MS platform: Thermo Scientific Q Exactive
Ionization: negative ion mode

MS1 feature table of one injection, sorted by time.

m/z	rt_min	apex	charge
412.882	15.60	6.2e4	-
80.963	15.60	4.3e4	-
161.914	15.60	3.4e4	-
146.082	15.60	3.0e4	-
159.965	15.61	1.7e5	-
292.924	15.61	9.7e4	-
314.880	15.61	7.8e4	-
242.080	15.61	5.9e4	-
178.884	15.61	4.5e4	-
158.925	15.61	4.1e4	-
168.043	15.61	3.7e4	-
188.905	15.61	3.0e4	-
149.046	15.61	2.9e4	-
236.903	15.62	7.4e4	-
174.937	15.62	3.1e4	-
197.012	15.63	3.4e4	-
221.067	15.63	3.2e4	-
92.034	15.64	8.1e4	-
78.982	15.64	6.1e4	-
358.887	15.65	3.6e4	-
153.067	15.65	3.4e4	-
185.072	15.65	3.3e4	-
96.939	15.68	1.6e5	-
78.937	15.68	5.3e4	-
133.998	15.68	3.1e4	-
155.064	15.69	7.0e4	-
140.964	15.70	1.0e5	-
190.936	15.70	5.1e4	-
198.983	15.70	4.1e4	-
97.041	15.71	9.3e4	-
121.041	15.71	3.2e4	-
115.004	15.71	3.0e4	-
301.217	15.72	5.8e4	-
154.939	15.74	6.6e4	-
279.233	15.75	3.7e4	-
356.898	15.75	3.0e4	-
156.999	15.76	2.1e5	-
200.943	15.78	1.1e5	-
280.910	15.78	4.0e4	-
120.987	15.78	3.2e4	-
98.974	15.81	6.5e4	-
236.988	15.83	3.5e4	-
152.986	15.84	3.4e4	-
97.000	15.86	1.2e5	-
141.070	15.86	9.9e4	-
155.063	15.86	7.6e4	-
94.951	15.88	5.3e4	-
269.212	15.91	9.1e4	-
154.940	15.91	8.1e4	-
131.091	15.91	7.3e4	-
297.244	15.91	7.2e4	-
215.051	15.91	3.7e4	-
352.213	15.91	3.1e4	-
94.951	15.94	5.6e4	-
176.944	15.95	4.4e4	-
278.921	15.98	5.6e4	-
288.950	15.98	4.7e4	-
293.997	15.99	1.3e5	-
346.260	15.99	9.2e4	-
175.946	15.99	7.6e4	-
372.971	15.99	6.4e4	-
111.057	15.99	6.0e4	-
165.078	15.99	5.6e4	-
141.071	16.00	9.9e4	-
306.077	16.00	2.9e4	-
121.072	16.02	3.1e4	-
260.910	16.02	2.9e4	-
92.035	16.07	7.0e4	-
77.015	16.07	4.1e4	-
197.012	16.07	2.9e4	-
194.993	16.09	3.4e4	-
95.010	16.10	5.1e4	-
94.951	16.11	5.7e4	-
124.052	16.12	1.6e5	-
122.035	16.12	5.7e4	-
158.082	16.12	4.1e4	-
141.030	16.12	2.9e4	-
190.935	16.13	3.5e4	-
140.964	16.16	1.0e5	-
94.951	16.16	6.3e4	-
173.957	16.20	9.1e4	-
154.941	16.22	8.1e4	-
95.010	16.25	6.5e4	-
194.993	16.25	3.2e4	-
141.071	16.26	1.0e5	-
155.064	16.26	8.3e4	-
97.000	16.26	8.2e4	-
271.228	16.27	8.4e4	-
116.035	16.30	1.2e5	-
92.035	16.30	1.1e5	-
140.963	16.30	1.0e5	-
96.939	16.30	8.2e4	-
141.071	16.33	1.1e5	-
155.064	16.33	8.6e4	-
97.000	16.33	8.0e4	-
95.011	16.33	6.7e4	-
94.030	16.35	3.2e5	-
123.057	16.35	3.2e5	-
124.052	16.35	3.0e5	-
117.056	16.35	2.8e5	-
135.045	16.35	2.6e5	-
116.035	16.35	1.7e5	-
269.212	16.35	1.6e5	-
105.017	16.35	1.6e5	-
108.046	16.35	1.4e5	-
137.072	16.35	1.3e5	-
92.035	16.35	1.3e5	-
125.036	16.35	1.1e5	-
132.057	16.35	1.1e5	-
130.051	16.35	1.0e5	-
118.030	16.35	9.7e4	-
299.202	16.35	9.5e4	-
99.047	16.35	9.5e4	-
137.061	16.35	9.3e4	-
224.166	16.35	9.0e4	-
213.150	16.35	8.8e4	-
346.260	16.35	8.8e4	-
118.051	16.35	8.8e4	-
124.040	16.35	8.7e4	-
151.051	16.35	8.7e4	-
297.244	16.35	8.5e4	-
111.057	16.35	8.5e4	-
165.078	16.35	8.5e4	-
138.067	16.35	8.0e4	-
104.021	16.35	7.8e4	-
151.061	16.35	7.7e4	-
96.939	16.35	7.7e4	-
109.030	16.35	7.1e4	-
391.021	16.35	6.8e4	-
131.091	16.35	6.4e4	-
147.067	16.35	5.4e4	-
153.067	16.35	5.2e4	-
138.056	16.35	4.9e4	-
122.061	16.35	4.8e4	-
215.051	16.35	4.4e4	-
165.040	16.35	4.3e4	-
148.063	16.35	4.3e4	-
352.213	16.35	4.1e4	-
91.030	16.35	4.0e4	-
213.113	16.35	3.1e4	-
221.067	16.35	3.0e4	-
257.139	16.35	2.9e4	-
179.038	16.39	3.4e5	-
141.070	16.39	1.0e5	-
127.997	16.39	3.6e4	-
98.025	16.40	2.7e5	-
124.052	16.40	2.1e5	-
116.035	16.40	1.3e5	-
92.035	16.40	9.8e4	-
130.051	16.40	8.6e4	-
144.067	16.40	7.7e4	-
118.051	16.40	7.7e4	-
90.028	16.40	6.5e4	-
158.082	16.40	5.3e4	-
196.073	16.40	3.4e4	-
155.083	16.40	3.3e4	-
153.017	16.40	2.9e4	-
154.940	16.42	9.3e4	-
164.072	16.42	6.2e4	-
131.091	16.42	5.1e4	-
83.001	16.42	3.6e4	-
199.947	16.42	2.9e4	-
88.997	16.43	2.9e4	-
94.951	16.46	6.6e4	-
98.974	16.47	4.6e4	-
140.964	16.49	1.0e5	-
154.941	16.49	8.6e4	-
96.939	16.49	7.7e4	-
97.000	16.52	7.5e4	-
95.010	16.52	6.9e4	-
191.104	16.52	3.3e4	-
135.045	16.53	9.8e4	-
124.052	16.57	2.4e5	-
130.061	16.57	2.3e5	-
269.212	16.57	1.2e5	-
99.047	16.57	9.5e4	-
213.150	16.57	9.3e4	-
271.228	16.57	8.8e4	-
224.166	16.57	8.0e4	-
297.244	16.57	8.0e4	-
141.071	16.57	8.0e4	-
164.072	16.57	7.5e4	-
155.064	16.57	6.1e4	-
97.001	16.57	5.9e4	-
346.260	16.57	5.6e4	-
165.078	16.57	5.4e4	-
138.067	16.57	4.7e4	-
95.011	16.57	4.4e4	-
107.036	16.57	3.7e4	-
190.936	16.57	3.0e4	-
165.041	16.58	3.1e4	-
173.957	16.62	1.3e5	-
76.970	16.63	2.3e5	-
94.951	16.63	6.8e4	-
96.939	16.64	7.4e4	-
269.212	16.65	9.2e4	-
271.228	16.65	5.0e4	-
141.070	16.66	1.1e5	-
155.063	16.66	9.0e4	-
194.993	16.66	3.9e4	-
213.015	16.70	5.8e4	-
194.820	16.77	3.6e4	-
269.212	16.87	8.3e4	-
271.228	16.87	5.1e4	-
115.004	16.87	3.1e4	-
140.964	16.89	8.4e4	-
96.939	16.89	5.3e4	-
130.061	16.90	2.6e5	-
141.071	16.90	1.1e5	-
95.010	16.90	7.5e4	-
111.057	16.90	6.2e4	-
138.067	16.90	5.4e4	-
153.067	16.90	4.4e4	-
235.182	16.90	4.3e4	-
132.057	16.90	3.7e4	-
196.073	16.90	3.1e4	-
155.064	16.91	1.0e5	-
97.000	16.91	6.9e4	-
124.052	16.92	1.2e5	-
92.035	16.92	6.5e4	-
118.051	16.92	4.9e4	-
77.015	16.92	4.6e4	-
131.091	16.92	4.0e4	-
125.055	16.92	3.3e4	-
140.963	16.94	1.0e5	-
154.940	16.94	9.2e4	-
96.939	16.94	6.9e4	-
94.951	16.95	7.6e4	-
92.035	16.98	7.8e4	-
173.957	17.06	1.6e5	-
191.104	17.06	3.1e4	-
141.071	17.07	1.1e5	-
155.064	17.07	9.0e4	-
95.010	17.07	7.7e4	-
97.000	17.07	7.1e4	-
76.970	17.14	2.7e5	-
312.891	17.15	4.0e4	-
92.035	17.18	9.5e4	-
100.004	17.18	7.4e4	-
196.073	17.18	2.9e4	-
140.964	17.19	1.1e5	-
194.818	17.19	4.5e4	-
120.987	17.19	3.4e4	-
96.939	17.21	6.6e4	-
273.883	17.21	6.5e4	-
236.953	17.22	3.0e5	-
138.971	17.22	8.7e4	-
240.871	17.22	3.6e4	-
115.004	17.23	2.9e4	-
269.212	17.26	1.8e5	-
124.052	17.26	1.7e5	-
297.243	17.26	1.4e5	-
157.006	17.26	1.3e5	-
271.228	17.26	1.1e5	-
196.903	17.26	1.0e5	-
92.035	17.26	8.2e4	-
299.202	17.26	8.2e4	-
303.233	17.26	8.1e4	-
346.260	17.26	7.6e4	-
105.017	17.26	6.7e4	-
130.051	17.26	5.8e4	-
118.051	17.26	5.3e4	-
144.067	17.26	5.2e4	-
191.113	17.26	4.3e4	-
123.035	17.26	3.5e4	-
196.073	17.26	3.0e4	-
155.064	17.27	8.9e4	-
194.993	17.29	4.7e4	-
165.078	17.29	4.5e4	-
115.921	17.30	3.6e4	-
94.951	17.31	7.8e4	-
192.911	17.32	2.3e5	-
177.903	17.33	3.2e4	-
92.035	17.35	5.7e4	-
227.005	17.36	4.4e4	-
141.071	17.39	9.6e4	-
194.994	17.39	4.0e4	-
121.073	17.39	3.2e4	-
125.055	17.39	3.2e4	-
196.905	17.42	6.5e4	-
234.914	17.49	1.6e5	-
348.912	17.49	3.1e4	-
262.953	17.49	2.9e4	-
252.924	17.50	2.3e5	-
313.931	17.53	2.8e5	1
95.976	17.53	1.4e5	-
141.070	17.54	1.1e5	-
97.000	17.54	6.5e4	-
124.052	17.55	1.8e5	-
269.212	17.55	1.5e5	-
297.244	17.55	1.1e5	-
271.228	17.55	1.0e5	-
224.166	17.55	8.6e4	-
164.072	17.55	5.8e4	-
303.233	17.55	5.3e4	-
173.118	17.55	4.6e4	-
221.155	17.55	3.5e4	-
187.134	17.55	3.3e4	-
140.963	17.56	9.8e4	-
330.902	17.57	4.7e4	-
300.870	17.57	2.9e4	-
154.939	17.59	8.8e4	-
96.939	17.59	6.2e4	-
127.948	17.59	4.8e4	-
315.928	17.59	3.0e4	-
237.950	17.60	1.4e5	-
157.006	17.62	1.1e5	-
116.035	17.62	8.6e4	-
158.082	17.62	3.9e4	-
237.958	17.63	3.9e4	-
247.990	17.64	4.3e4	-
118.051	17.64	3.9e4	-
197.012	17.64	3.1e4	-
140.964	17.65	9.5e4	-
94.951	17.65	6.2e4	-
194.993	17.67	3.0e4	-
141.071	17.68	9.2e4	-
111.020	17.69	3.2e5	-
124.052	17.69	2.0e5	-
269.212	17.69	1.3e5	-
297.244	17.69	7.7e4	-
271.228	17.69	7.4e4	-
99.047	17.69	5.6e4	-
144.067	17.69	4.0e4	-
172.098	17.69	3.8e4	-
140.986	17.69	3.0e4	-
130.061	17.70	2.6e5	-
124.040	17.70	7.5e4	-
92.035	17.70	7.4e4	-
111.057	17.70	6.1e4	-
346.260	17.70	5.2e4	-
151.051	17.70	5.1e4	-
132.057	17.70	4.8e4	-
138.067	17.70	4.7e4	-
125.036	17.70	4.6e4	-
165.067	17.70	4.5e4	-
165.078	17.70	3.9e4	-
191.113	17.70	3.5e4	-
153.067	17.70	3.5e4	-
155.083	17.70	3.5e4	-
141.067	17.70	2.9e4	-
232.925	17.72	9.1e4	-
96.939	17.72	4.8e4	-
76.970	17.73	3.0e5	-
278.001	17.73	1.4e5	-
94.951	17.73	8.8e4	-
140.963	17.74	9.0e4	-
155.065	17.74	6.3e4	-
141.072	17.74	5.5e4	-
95.011	17.74	5.5e4	-
194.819	17.74	2.9e4	-
154.940	17.75	1.1e5	-
208.935	17.77	2.3e5	-
210.932	17.77	9.2e4	-
165.041	17.80	2.9e4	-
166.984	17.81	1.6e5	-
94.951	17.81	6.8e4	-
140.964	17.81	6.5e4	-
233.979	17.81	3.5e4	-
154.941	17.82	8.7e4	-
157.976	17.83	4.8e4	-
130.957	17.83	3.9e4	-
136.991	17.84	2.2e5	-
155.064	17.85	1.2e5	-
173.957	17.86	2.4e5	-
213.964	17.86	6.2e4	-
232.979	17.87	3.2e5	-
140.963	17.87	7.9e4	-
335.902	17.87	5.2e4	-
165.041	17.87	3.4e4	-
141.072	17.88	5.2e4	-
337.898	17.88	4.1e4	-
459.327	17.89	2.1e5	1
519.348	17.89	7.6e4	1
174.955	17.90	1.5e5	-
200.023	17.90	3.6e4	-
157.006	17.91	1.3e5	-
336.899	17.92	1.8e5	-
196.994	17.92	1.7e5	-
155.947	17.92	9.3e4	-
522.323	17.92	7.2e4	-
300.968	17.92	4.3e4	-
174.962	17.92	3.4e4	-
380.905	17.93	6.1e4	-
156.944	17.93	5.8e4	-
96.985	17.96	6.3e4	-
141.072	17.96	4.9e4	-
165.041	17.97	3.0e4	-
96.977	17.98	2.6e5	-
173.957	18.00	2.0e5	-
95.010	18.02	1.0e5	-
379.909	18.05	3.5e4	-
157.006	18.07	1.2e5	-
154.941	18.08	8.0e4	-
155.064	18.10	9.5e4	-
140.964	18.10	5.2e4	-
430.390	18.11	1.9e5	1
402.359	18.11	8.2e4	1
141.071	18.25	5.5e4	-
155.063	18.30	8.1e4	-
